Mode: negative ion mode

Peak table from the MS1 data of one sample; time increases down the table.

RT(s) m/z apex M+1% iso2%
1045 923.715 6.5e1 - -
1045 574.447 6.4e1 - -
1045 1055.765 6.4e1 - -
1045 113.928 5.9e1 - -
1045 905.692 5.9e1 - -
1045 647.535 4.7e1 - -
1045 886.675 4.7e1 - -
1045 1087.811 3.5e1 - -
1045 1139.834 3.5e1 - -
1045 482.343 3.3e1 - -
1045 768.646 3.2e1 - -
1045 1028.792 2.3e1 - -
1046 847.623 7.0e1 - -
1046 789.568 6.0e1 - -
1046 577.446 4.9e1 - -
1046 764.587 4.7e1 - -
1046 1179.869 4.6e1 - -
1046 1441.073 3.0e1 - -
1046 1213.906 2.3e1 - -
1046 979.777 7.4e1 82 -
1046 1037.751 5.2e1 - -
1046 909.712 4.8e1 - -
1046 1159.856 4.5e1 - -
1046 1075.803 4.2e1 - -
1046 1081.825 3.0e1 - -
1047 1021.757 7.3e1 55 -
1047 991.745 5.8e1 68 -
1047 1175.858 4.3e1 - -
1047 876.669 3.6e1 89 -
1047 1227.913 3.1e1 - -
1047 381.290 2.0e1 - -
1047 987.811 7.3e1 - -
1047 817.580 6.6e1 - -
1047 709.535 5.9e1 - -
1047 438.353 5.8e1 - -
1047 528.455 5.7e1 - -
1047 746.472 4.7e1 - -
1047 815.610 4.6e1 - -
1047 529.434 4.3e1 - -
1047 1176.879 4.2e1 - -
